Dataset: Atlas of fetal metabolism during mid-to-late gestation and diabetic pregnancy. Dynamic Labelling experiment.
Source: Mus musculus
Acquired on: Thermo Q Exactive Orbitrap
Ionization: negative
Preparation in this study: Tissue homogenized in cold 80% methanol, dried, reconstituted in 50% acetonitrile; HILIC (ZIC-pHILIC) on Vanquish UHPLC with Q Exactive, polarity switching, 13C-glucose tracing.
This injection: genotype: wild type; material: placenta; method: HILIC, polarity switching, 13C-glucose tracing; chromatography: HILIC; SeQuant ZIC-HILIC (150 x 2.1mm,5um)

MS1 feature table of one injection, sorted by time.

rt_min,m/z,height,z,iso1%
25.63,210.1124,1.2e4,-,-
25.63,946.6617,9.4e3,-,-
25.63,201.1120,8.7e3,-,-
25.63,508.8347,8.7e3,-,-
25.69,293.8978,9.6e3,-,-
25.69,726.7449,8.7e3,-,-
25.69,135.0801,8.6e3,-,-
25.69,169.0521,8.1e3,-,-
25.74,113.0230,9.4e3,-,-
25.81,587.7955,1.2e4,-,-
25.81,126.0546,1.1e4,-,-
25.81,129.9988,8.8e3,-,-
25.86,866.2618,1.4e4,-,-
25.92,833.2765,1.3e4,-,-
25.92,693.7596,1.2e4,-,-
25.92,132.9279,9.3e3,-,-
25.92,121.0644,8.3e3,-,-
25.98,355.8717,1.4e4,-,-
25.98,227.1641,1.4e4,-,-
25.98,131.0699,1.3e4,-,-
25.98,257.2385,1.0e4,-,-
26.03,163.0386,1.2e4,-,-
26.03,285.2698,8.5e3,-,-
26.09,167.0524,2.1e4,-,-
26.09,103.0386,1.2e4,-,-
26.09,208.0415,1.1e4,-,-
26.09,187.1326,1.0e4,-,-
26.09,109.0281,9.8e3,-,-
26.09,118.0495,9.7e3,-,-
26.09,251.1645,9.2e3,-,-
26.15,231.0410,9.8e3,-,-
26.20,183.1378,9.3e3,-,-
26.26,262.1441,1.3e4,-,-
26.26,223.1076,1.1e4,-,-
26.26,298.1553,9.6e3,-,-
26.26,325.1549,8.4e3,-,-
26.32,122.9614,2.0e4,-,-
26.37,166.0471,1.9e4,-,-
26.37,207.0490,1.0e4,-,-
26.37,105.0543,9.7e3,-,-
26.43,746.7423,1.1e4,-,-
26.43,654.7877,1.1e4,-,-
26.49,860.3786,1.2e4,-,-
26.49,117.9273,1.1e4,-,-
26.49,468.8537,9.4e3,-,-
26.55,162.9515,2.5e4,-,-
26.61,264.1596,1.2e4,-,-
26.61,224.0918,1.1e4,-,-
26.66,118.0495,1.1e4,-,-
26.66,235.1806,1.1e4,-,-
26.78,122.9611,2.3e4,-,-
26.78,172.1410,1.3e4,-,-
26.78,813.2807,1.2e4,-,-
26.78,567.7995,9.4e3,-,-
26.83,466.9664,1.6e4,-,-
26.83,799.7247,1.4e4,-,-
26.89,355.8718,1.3e4,-,-
26.89,207.0490,1.1e4,-,-
26.89,137.0230,1.0e4,-,-
26.95,162.9514,3.0e4,-,-
26.95,922.1973,1.3e4,-,-
27.07,902.2008,1.7e4,-,-
27.07,792.7393,1.2e4,-,-
27.07,259.1059,9.2e3,-,-
27.12,122.9611,2.3e4,-,-
27.18,840.6968,1.3e4,-,-
27.18,231.0410,1.3e4,-,-
27.18,334.8788,1.1e4,-,-
27.24,100.0390,1.0e4,-,-
27.29,816.2334,1.4e4,-,-
27.29,720.7639,1.2e4,-,-
27.29,801.8375,1.2e4,-,-
27.35,241.0710,9.6e3,-,-
27.35,223.1329,9.3e3,-,-
27.41,951.1831,1.6e4,-,-
27.41,898.7023,1.5e4,-,-
27.41,77.9682,1.0e4,-,-
27.46,162.9679,1.5e4,-,-
27.46,140.9841,9.5e3,-,-
27.58,270.9277,1.0e4,-,-
27.64,825.0569,1.1e4,-,-
27.70,271.9369,9.7e3,-,-
